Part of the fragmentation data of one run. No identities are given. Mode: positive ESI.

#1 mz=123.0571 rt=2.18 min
strong (>30%): 80.051 123.058
medium (5-30%): 78.038 81.034

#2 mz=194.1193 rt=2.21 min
strong (>30%): 107.051 135.045 194.122
medium (5-30%): 84.083 95.088 136.048
weak (<5%): 82.069

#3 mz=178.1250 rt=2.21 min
strong (>30%): 91.056 119.049 178.125
medium (5-30%): 74.978 81.048 84.084 98.987 103.028 114.975 116.965 121.033 138.996 145.014 167.024

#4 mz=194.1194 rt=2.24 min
strong (>30%): 107.050 135.046 194.120
medium (5-30%): 79.058 108.055
weak (<5%): 74.955 122.102

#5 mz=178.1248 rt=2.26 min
strong (>30%): 91.056 119.051
medium (5-30%): 178.124

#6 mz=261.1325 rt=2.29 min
strong (>30%): 261.132
medium (5-30%): 85.085 91.055 110.062 110.085 115.041 120.032 122.059 128.071 129.107 134.028 141.075 145.066 149.012 150.922 158.072 167.071 174.961 185.958 192.039 205.122 248.050

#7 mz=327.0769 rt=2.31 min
strong (>30%): 134.049 247.121
medium (5-30%): 106.056 108.069 135.052 175.077 200.072 215.094 248.124 327.080
weak (<5%): 82.029 232.094

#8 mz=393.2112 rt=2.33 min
strong (>30%): 393.210
medium (5-30%): 103.059 104.131 107.062 110.061 123.059 125.005 136.067 143.028 148.056 150.030 173.054 177.118 199.090 227.050 229.017 238.112 244.101 249.133 260.200 276.176 283.047

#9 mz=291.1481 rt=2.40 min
strong (>30%): 137.048
medium (5-30%): 94.042 95.043 95.089 97.068 101.062 105.045 110.036 111.047 119.037 121.102 123.084 125.071 136.064
weak (<5%): 93.071 138.044 156.116 239.094

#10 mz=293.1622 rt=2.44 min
strong (>30%): 137.048
medium (5-30%): 79.057 81.071 103.059 110.036 119.042 136.061 139.117
weak (<5%): 128.046 148.049 200.036 203.123 263.094

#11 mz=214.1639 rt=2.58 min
strong (>30%): 79.023
medium (5-30%): 77.012 79.052 80.022 81.072 83.051 91.057 95.019 97.032 105.051 108.892 117.075 121.101 128.065 129.071 135.086 138.995 144.977 159.070 159.111 173.138 191.155

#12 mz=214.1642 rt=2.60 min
strong (>30%): 79.024
medium (5-30%): 75.028 77.009 80.023 81.067 85.049 91.056 95.019 95.052 95.087 97.032 117.074 131.091 135.086 173.136
weak (<5%): 93.074 97.066 109.067 119.087 147.084 181.088 195.034

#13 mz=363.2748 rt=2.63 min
strong (>30%): 171.017
medium (5-30%): 79.024 81.035 85.030 91.056 95.087 97.069 105.074 121.016 121.101 123.119 137.008 139.026 153.006 155.002 155.021 156.019 157.005 173.016 251.152 361.174 363.276

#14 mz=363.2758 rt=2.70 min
strong (>30%): 155.021 171.016
medium (5-30%): 79.058 91.059 121.015 137.009 153.007 172.016 363.275
weak (<5%): 93.077 105.070 119.085 138.989 154.991 173.000 189.025

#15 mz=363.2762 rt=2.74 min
strong (>30%): 155.020 171.016
medium (5-30%): 75.028 93.071 121.014 137.010 139.022 153.005 157.000 157.103 172.014 173.012 251.153
weak (<5%): 79.055 91.056 363.279

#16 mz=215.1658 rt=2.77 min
strong (>30%): 79.023
medium (5-30%): 75.028 77.044 89.043 93.038 95.018 97.034 97.051 115.059 135.085 191.149
weak (<5%): 77.008 85.051 91.060 105.044 105.069 125.069

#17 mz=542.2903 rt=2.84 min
strong (>30%): 86.099 125.001 184.074
medium (5-30%): 79.056 95.091 97.067 98.985 104.109 105.074 115.056 117.072 119.089 126.011 161.132 171.119 385.270
weak (<5%): 123.077 129.060 145.104 167.088 170.107 540.365

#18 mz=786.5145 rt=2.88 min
strong (>30%): 85.030 184.075 372.313
medium (5-30%): 86.099 125.001 185.079 373.315
weak (<5%): 144.103

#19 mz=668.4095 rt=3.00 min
strong (>30%): 184.075
medium (5-30%): 86.098 125.001 185.078

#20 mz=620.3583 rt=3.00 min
strong (>30%): 86.099 125.001 184.075
medium (5-30%): 620.353
weak (<5%): 98.986 185.075

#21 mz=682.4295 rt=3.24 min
strong (>30%): 184.075
medium (5-30%): 86.098 125.002 185.077

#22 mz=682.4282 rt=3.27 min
strong (>30%): 86.098 184.076
medium (5-30%): 81.036 125.002 185.078 503.373
weak (<5%): 341.308

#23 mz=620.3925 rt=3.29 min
strong (>30%): 86.098 184.075
medium (5-30%): 125.001
weak (<5%): 185.078

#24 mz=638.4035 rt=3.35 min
strong (>30%): 86.099 184.075
medium (5-30%): 125.001 185.078 638.403

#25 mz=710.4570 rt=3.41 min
strong (>30%): 184.075
medium (5-30%): 86.098 125.002 185.079

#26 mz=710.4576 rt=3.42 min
strong (>30%): 184.075
medium (5-30%): 86.099 125.002 185.078

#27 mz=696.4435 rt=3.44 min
strong (>30%): 184.075
medium (5-30%): 86.098 125.002 185.078
weak (<5%): 81.036

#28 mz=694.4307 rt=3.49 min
strong (>30%): 81.036 184.076 503.375
medium (5-30%): 86.098 125.002 135.083 185.077 504.381 644.393
weak (<5%): 121.068

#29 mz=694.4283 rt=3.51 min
strong (>30%): 184.075
medium (5-30%): 81.036 86.099 125.002 135.082 185.079 503.375 504.378
weak (<5%): 79.057 93.072 104.109

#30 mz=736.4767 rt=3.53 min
strong (>30%): 184.075
medium (5-30%): 86.098 125.002 185.079

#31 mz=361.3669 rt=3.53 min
strong (>30%): 91.056
medium (5-30%): 92.060 119.088 268.302 361.367
weak (<5%): 269.307

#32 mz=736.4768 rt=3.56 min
strong (>30%): 184.075
medium (5-30%): 86.099 125.002 185.078

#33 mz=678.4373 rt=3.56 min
strong (>30%): 86.099 184.075
medium (5-30%): 125.002
weak (<5%): 185.078

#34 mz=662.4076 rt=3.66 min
strong (>30%): 125.001 184.075
medium (5-30%): 86.098
weak (<5%): 91.056 93.071 521.389

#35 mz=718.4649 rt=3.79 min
strong (>30%): 86.099 184.075
medium (5-30%): 125.001 185.078

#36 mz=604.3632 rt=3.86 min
strong (>30%): 81.035 86.099 125.001 184.075
medium (5-30%): 463.346 464.347
weak (<5%): 81.071 82.038 85.030 185.077 463.286

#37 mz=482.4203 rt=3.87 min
strong (>30%): 85.030 482.420
weak (<5%): 144.104

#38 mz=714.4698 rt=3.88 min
strong (>30%): 184.075
medium (5-30%): 86.098 125.001 185.078 714.469

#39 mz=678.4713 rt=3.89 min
strong (>30%): 86.099 184.075
medium (5-30%): 125.001 185.077

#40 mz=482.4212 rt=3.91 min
strong (>30%): 85.030 482.422
medium (5-30%): 144.104

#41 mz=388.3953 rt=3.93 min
strong (>30%): 91.057
medium (5-30%): 86.095 92.059 119.089 124.999 184.076 296.335 297.338 388.393

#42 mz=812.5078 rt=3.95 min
strong (>30%): 184.075
medium (5-30%): 86.098 125.002 185.077

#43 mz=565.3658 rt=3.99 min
strong (>30%): 86.098 125.002 184.075 565.365
medium (5-30%): 81.071 85.031 95.088 104.108 126.058 159.067 425.325 563.346 563.376
weak (<5%): 86.036 93.068 98.985 129.055 131.093 149.086 160.072 199.116 547.347

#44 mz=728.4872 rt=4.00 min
strong (>30%): 86.098 184.075
medium (5-30%): 125.002 185.078

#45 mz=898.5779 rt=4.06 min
strong (>30%): 184.075
medium (5-30%): 86.098 125.001 185.078

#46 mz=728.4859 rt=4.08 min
strong (>30%): 184.075
medium (5-30%): 86.099 125.001 185.078
weak (<5%): 728.486

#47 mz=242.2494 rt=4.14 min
strong (>30%): 242.251
medium (5-30%): 84.083 85.103 224.247
weak (<5%): 76.106 79.049 81.070 93.072 139.110 143.062 182.132 200.205

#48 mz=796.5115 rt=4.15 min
strong (>30%): 184.075
medium (5-30%): 86.098 125.002 185.079

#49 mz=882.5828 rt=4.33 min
strong (>30%): 184.075
medium (5-30%): 86.098 125.001 185.078

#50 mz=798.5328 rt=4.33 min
strong (>30%): 184.075
medium (5-30%): 86.098 125.002
weak (<5%): 185.079

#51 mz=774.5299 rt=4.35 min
strong (>30%): 184.075
medium (5-30%): 86.098 125.002
weak (<5%): 185.078

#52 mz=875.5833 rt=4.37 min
strong (>30%): 184.075
medium (5-30%): 86.098 125.001 185.078

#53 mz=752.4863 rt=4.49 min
strong (>30%): 184.075
medium (5-30%): 79.056 81.073 86.099 91.058 93.073 95.087 117.072 119.087 125.002 129.072 185.075 611.469 612.467
weak (<5%): 105.046 109.103 141.070

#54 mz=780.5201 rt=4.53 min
strong (>30%): 184.075
medium (5-30%): 86.098 125.001 185.078

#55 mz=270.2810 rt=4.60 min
strong (>30%): 270.283
medium (5-30%): 83.089 84.091 118.075 119.062 219.215 268.032
weak (<5%): 97.102

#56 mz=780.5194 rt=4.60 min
strong (>30%): 184.075
medium (5-30%): 79.056 86.098 125.002 185.078
weak (<5%): 81.072

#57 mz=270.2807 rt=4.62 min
strong (>30%): 270.282
medium (5-30%): 81.073 84.081 95.089 98.100 119.084 121.103 126.099 130.992 135.992 158.996 219.206 229.146
weak (<5%): 95.011

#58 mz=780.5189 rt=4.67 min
strong (>30%): 184.075
medium (5-30%): 86.099 91.057 125.001 185.078

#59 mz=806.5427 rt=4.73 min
strong (>30%): 184.075
medium (5-30%): 86.099 125.002 185.078

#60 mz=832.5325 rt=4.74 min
strong (>30%): 184.075
medium (5-30%): 86.099 125.002

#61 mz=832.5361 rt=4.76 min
strong (>30%): 184.075
medium (5-30%): 86.099 125.002

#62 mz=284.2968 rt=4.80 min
strong (>30%): 284.299
medium (5-30%): 84.083 85.093 95.088 266.290
weak (<5%): 74.940 82.069 83.086 94.064 97.065 97.104 102.092 105.957 140.147 200.028 224.228

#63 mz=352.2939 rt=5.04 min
strong (>30%): 86.098 98.985 125.002 184.075 264.269
medium (5-30%): 79.056 82.067 95.075 104.109 256.266 265.280
weak (<5%): 81.058 93.069 94.069 116.996

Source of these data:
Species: Mus musculus
Mass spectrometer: maXis
Study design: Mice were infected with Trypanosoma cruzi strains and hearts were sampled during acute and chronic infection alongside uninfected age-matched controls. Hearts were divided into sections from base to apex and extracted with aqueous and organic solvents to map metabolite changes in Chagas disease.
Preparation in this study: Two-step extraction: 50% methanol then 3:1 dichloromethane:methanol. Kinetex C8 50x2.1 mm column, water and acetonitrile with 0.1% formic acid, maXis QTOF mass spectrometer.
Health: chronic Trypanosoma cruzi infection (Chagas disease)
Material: heart tissue
Dataset: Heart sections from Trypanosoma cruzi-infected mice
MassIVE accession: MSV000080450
